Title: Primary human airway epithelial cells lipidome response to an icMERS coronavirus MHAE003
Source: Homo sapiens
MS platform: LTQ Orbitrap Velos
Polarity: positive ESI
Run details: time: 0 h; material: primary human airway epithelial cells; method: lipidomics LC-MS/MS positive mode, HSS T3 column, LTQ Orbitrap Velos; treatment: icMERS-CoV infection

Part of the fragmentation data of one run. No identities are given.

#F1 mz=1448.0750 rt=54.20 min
minor: m/z 716.9033 759.7955
intermediate: m/z 704.8892 732.7700 772.8173 873.9082 942.0114 1389.4532
dominant: m/z 690.8048 758.8448

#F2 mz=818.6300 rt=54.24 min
minor: m/z 554.5680 575.7786 605.9681 635.8328
intermediate: m/z 184.8804 631.8983 633.0836 759.7892 760.9117 801.9132
dominant: m/z 184.1170 633.7830 800.9015

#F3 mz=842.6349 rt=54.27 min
minor: m/z 587.9032 780.0377
intermediate: m/z 184.1897 655.8247 656.8005 784.8751 824.9958
dominant: m/z 657.8912

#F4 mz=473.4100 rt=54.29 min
minor: m/z 107.0991 362.1845 456.4971
intermediate: m/z 136.1193 137.1256 247.2817 249.2699 359.3846 417.4213
dominant: m/z 135.0885 360.4414 361.4382

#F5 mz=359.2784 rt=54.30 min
minor: m/z 109.8518 119.1055 131.1275 155.1953 157.9596 161.1142 185.7887 187.2027 204.2441 245.2532 270.2061 299.2679 302.3331
intermediate: m/z 89.0553 105.1343 117.0861 183.1594 184.2193 199.1874 249.2567 260.7289 281.3504 300.3392 303.3356 316.6579 327.3182 342.4221
dominant: m/z 134.9843 247.1449 341.3810

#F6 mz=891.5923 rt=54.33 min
minor: m/z 583.5598 761.8552 790.8300
intermediate: m/z 758.9542 873.8453
dominant: m/z 631.8475 759.8136 760.8898

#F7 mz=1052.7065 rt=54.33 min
minor: m/z 530.7490 728.7842 890.8937
intermediate: m/z 566.8834 710.8651 872.9615 1036.1737
dominant: m/z 548.7368 1035.0009

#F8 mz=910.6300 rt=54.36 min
minor: m/z 307.3470 337.3679 352.2774 430.4016 453.3431 510.6862 523.4478 633.9557 696.7897 717.6808 729.8312 740.6512 801.0079 859.9983 864.2552 870.3795 874.8746 876.9557 879.1483 881.7723 889.7405
intermediate: m/z 575.7863 587.7379 605.7935 695.8553 769.4830 771.8557 793.9055 811.9615 850.9193 852.0592 892.9349 893.9113
dominant: m/z 716.7216 820.9644 852.8693

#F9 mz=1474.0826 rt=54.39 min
minor: m/z 731.8807 732.8604 734.8636 742.9468 757.0153 761.6190 773.9089 783.4618 873.8225 874.7367 967.8375 968.8826
intermediate: m/z 704.9249 730.8910 772.9835 798.9443 799.9425 942.0800 1415.6791 1416.6230
dominant: m/z 690.7928 691.8094 716.8038 717.8514 758.8670 759.9430 784.8969 785.8933

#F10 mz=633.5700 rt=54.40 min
intermediate: m/z 135.1493 150.1968 151.1952 165.2053 541.8474 557.7871 597.7426
dominant: m/z 558.7767 559.7966 576.8297 577.7997 615.8583

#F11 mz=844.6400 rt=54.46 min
minor: m/z 261.2812 269.2335 604.7028 617.5800 741.6532 753.2230 757.5361 761.3137 784.8668 827.8910 836.4799
intermediate: m/z 245.9005 346.1807 541.1187 559.8169 562.7709 578.7577 589.7916 631.7262 656.6449 657.8745 660.8625 661.7723 750.7532 752.3104 758.9879 785.6458 795.9919 812.9349 826.1727
dominant: m/z 184.1309 658.8506 659.8120 759.8607 786.9061 826.9463

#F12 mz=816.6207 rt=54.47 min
minor: m/z 104.8624
intermediate: m/z 97.1012 104.8588 172.2020 239.2551 273.8731 529.5214 531.0897 575.4869 708.7011 731.1494 784.5850
dominant: m/z 184.0731 631.5635

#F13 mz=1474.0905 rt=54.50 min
minor: m/z 689.9550 692.9020 714.9058 740.9428 741.7831 759.7055 782.8145 873.7704 899.9113 1414.8618
intermediate: m/z 704.7897 730.9061 732.8264 733.7662 742.8912 772.9133 798.9324 942.0090 968.0161 1415.6030
dominant: m/z 690.7764 716.7360 758.8093 784.8531

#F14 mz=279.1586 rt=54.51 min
intermediate: m/z 149.0411
dominant: m/z 205.1193

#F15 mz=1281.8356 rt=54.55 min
intermediate: m/z 266.8896 307.3843 311.9146 429.6573 446.3702 460.0493 642.4528 731.7195 747.5687 971.1331 1054.1199 1111.6051 1255.1875
dominant: m/z 436.1862 471.0256 539.5328 598.8763 617.0007 699.7335 708.6368 742.5957 757.9994 758.8424 785.9214 855.0438 872.8961 916.8672 987.6902 990.1515 991.1589 1049.0441 1115.5062 1127.7800 1218.5249 1220.7424 1268.2469

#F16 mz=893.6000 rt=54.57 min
intermediate: m/z 392.3910 455.5091 584.0456 589.0330 604.8447 606.8476 608.7143 627.7225 632.0011 632.7547 640.7562 710.5516 744.8550 748.9625 759.8286 765.9800 767.1382 780.8538 800.9790 808.8271 834.8352 835.8622 836.9640 857.8682 862.7222 866.9977 875.1055 877.1382 884.4500
dominant: m/z 555.8428 633.8931 760.9001 761.8960 762.8895 861.8967 876.0825

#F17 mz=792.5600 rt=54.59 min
intermediate: m/z 184.1310 605.7461 606.7753
dominant: m/z 607.7526

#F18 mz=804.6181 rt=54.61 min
minor: m/z 246.1822 397.4807 521.6913 540.5887 549.7224 617.8643 742.0458 744.7549 787.7472
intermediate: m/z 504.5692 618.8411 621.7135 663.8351 746.7393 786.8710
dominant: m/z 184.0836 605.8041 619.7611 745.7102

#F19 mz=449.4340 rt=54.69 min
intermediate: m/z 141.1613 180.1180 268.1729 282.0808 310.0484 407.6706 432.6616
dominant: m/z 123.1574 165.2026 169.1964 179.2139 183.1821 197.1794 225.2607 281.3456

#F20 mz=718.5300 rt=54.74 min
minor: m/z 186.1334 477.5209
intermediate: m/z 185.1766 575.7900
dominant: m/z 184.1763 576.7480 577.7338

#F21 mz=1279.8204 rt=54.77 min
minor: m/z 466.2639 469.0351 1088.7865 1262.9968
intermediate: m/z 348.9667 443.7748 467.3876 496.7885 530.0114 632.9222 726.2609 740.9364 751.7595 790.9231 900.8622 911.9629 947.7389 951.7805 974.6743 976.1157 1052.5459 1075.3983 1123.9695 1200.2252 1234.2052 1274.1680
dominant: m/z 457.3970 758.9933 784.6968 827.1151 915.9056 918.4910 988.1631 989.1586 1077.0427 1251.3976

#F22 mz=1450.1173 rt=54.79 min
minor: m/z 692.0339 717.8340 759.8990 875.9017
intermediate: m/z 706.9141 772.8466 941.9525 1391.4595
dominant: m/z 692.8082 758.8223

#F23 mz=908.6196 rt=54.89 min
intermediate: m/z 175.0223 206.9472 300.0172 326.2463 406.0917 436.7820 480.4583 522.4633 599.7212 627.6253 758.2142 791.9985 827.9348 848.1920 890.1248 892.0916 903.9615
dominant: m/z 268.1974 308.2891 343.3142 348.2928 504.6534 531.6759 569.6591 603.4465 635.3486 668.2965 716.1025 737.5970 814.1207 817.0190 836.3053 848.8718 851.0194 873.0833 891.2764

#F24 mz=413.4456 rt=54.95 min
intermediate: m/z 115.1201 129.1705 133.1716 246.0347 253.2446 384.7106
dominant: m/z 157.0946 170.9699 191.2424 241.7946 269.1985 301.3372 313.3798 329.3251 352.4225 356.7169

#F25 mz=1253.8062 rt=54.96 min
minor: m/z 1212.1825
intermediate: m/z 247.7262 313.1594 507.4488 523.5997 555.8014 582.6108 617.6559 628.6923 640.1204 651.6096 716.8866 724.2671 763.7920 799.8950 801.2004 807.9205 813.0902 842.9640 887.7998 892.7750 919.9954 1019.6873 1043.2185 1090.7075 1119.7285 1173.7866 1181.3577 1191.0750 1208.2891
dominant: m/z 309.3407 598.7114 897.8737 915.1030 1160.3066 1236.2283

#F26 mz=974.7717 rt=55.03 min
minor: m/z 282.2509 383.1400
intermediate: m/z 281.2469 309.2786 310.2823 368.3886 607.3901
dominant: m/z 439.2032 495.2652 551.3281

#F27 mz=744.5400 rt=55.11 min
minor: m/z 186.1613
intermediate: m/z 185.1014 601.8197 602.8105
dominant: m/z 184.1097 603.7758

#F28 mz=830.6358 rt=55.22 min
minor: m/z 224.1095 548.6429 563.9102 576.3628 689.8599 732.8430 784.9575 794.9077 796.0364 803.1552
intermediate: m/z 547.5789 564.7424 630.7493 631.8082 643.9206 644.8105 647.8297 743.7507 770.7845 798.7958 813.0052 813.8519
dominant: m/z 184.0861 575.7297 645.8323 771.7870 772.8452

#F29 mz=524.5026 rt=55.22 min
dominant: m/z 97.1011 109.1010 112.8861 123.1174 168.9453 184.0730 234.1348 250.2543 268.3005 296.3323 328.3224 443.9302 446.9442 452.3485 460.1824

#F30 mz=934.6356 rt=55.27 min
intermediate: m/z 306.2884 309.9002 342.3943 350.3016 610.9780 689.8923 704.0360 736.8036 769.9907 841.2133 854.0531 879.0570 898.8560
dominant: m/z 330.3796 476.5354 629.7700 639.7812 657.7841 674.7872 740.2759 740.9823 756.4840 777.7686 799.1024 842.9742 875.7893 876.7462 877.3878 889.0677 891.1379 901.8619 903.1588 915.2771 916.8901 917.8417 925.5801

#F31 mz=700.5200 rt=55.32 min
minor: m/z 559.7227
intermediate: m/z 335.4070 337.4066 390.4284 391.4348 392.4401 681.7637
dominant: m/z 336.3743 364.4189 365.4275 366.4081 682.7470

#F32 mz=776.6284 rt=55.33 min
minor: m/z 125.0000
intermediate: m/z 187.0808
dominant: m/z 184.0732 185.0768 186.0774

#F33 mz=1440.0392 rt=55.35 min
minor: m/z 139.1123 181.0470 253.8401 368.0611 742.0218
intermediate: m/z 185.0766 280.9928 382.0204 407.2266 447.0606 587.4738 768.1964 878.1021 941.4049 1298.2938 1309.4052 1402.2742
dominant: m/z 184.0732

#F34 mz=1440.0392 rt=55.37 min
minor: m/z 602.5144 692.8939 718.8212 721.8757 746.8867
intermediate: m/z 364.3905 719.7587 720.7581 965.0696
dominant: m/z 601.7111 698.7054 742.6687

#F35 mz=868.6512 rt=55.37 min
minor: m/z 314.3835 412.4387 494.5134 500.8566 528.5391 627.9001 632.8805 776.9581 781.7018 795.0042
intermediate: m/z 460.6699 545.6095 594.9697 603.2814 606.7094 612.4301 613.8652 629.8949 661.8959 685.7133 726.9539 756.9022 757.7800 770.6843 796.8805 807.7849 818.2365 836.9840 851.9524
dominant: m/z 184.1618 682.8141 683.8400 808.8453 810.3108 810.9454 850.9729

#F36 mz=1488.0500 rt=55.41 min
minor: m/z 601.8673 602.7279 603.7952 703.5934 732.9828 733.7679 743.8499 744.8685 745.7195 758.8577 770.9112 773.5987 798.9261 899.9518 929.8799
intermediate: m/z 364.4398 604.7711 605.8735 704.8239 718.9941 719.8936 720.8903 730.9204 742.7200 768.9212 769.9662 784.9031 786.9540 955.8855 968.0050 1013.0156 1429.6332
dominant: m/z 698.7242 716.7499 746.8424 772.8007

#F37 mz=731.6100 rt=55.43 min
intermediate: m/z 184.7767 713.8152
dominant: m/z 184.1023

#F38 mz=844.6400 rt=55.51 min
minor: m/z 589.8502 660.8737 785.8611
intermediate: m/z 657.8809 786.8732 826.9078
dominant: m/z 184.1619 658.7966 659.8978

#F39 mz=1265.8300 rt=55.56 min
intermediate: m/z 266.2397 419.7761 569.0994 583.0281 605.7933 629.8839 688.2087 718.7101 892.7523 930.3112 958.9941 1086.3413 1155.0691 1223.3383 1249.8912 1254.8562
dominant: m/z 540.6549 570.7488 675.8313 735.8497 784.8179 866.6804 882.9623 899.8889 939.7177 975.4821 1006.8918 1009.9109 1021.2745 1031.7493 1078.9807 1104.2847 1206.0345 1219.7557 1225.2250 1248.2433

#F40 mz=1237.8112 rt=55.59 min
minor: m/z 482.0259 638.6091 716.1821 745.6654 749.7008 773.8983
intermediate: m/z 428.3680 460.5242 513.5034 536.4314 604.9328 625.6460 810.6392 830.8062 848.0579 883.7625 884.7157 885.9602 886.8593 899.7584 900.9213 913.0110 924.7584 943.1005 963.5177 979.0194 1052.8467 1194.2557 1224.4641
dominant: m/z 774.8718 812.0908 813.0660 939.7476 940.7747 996.8016 1220.3679
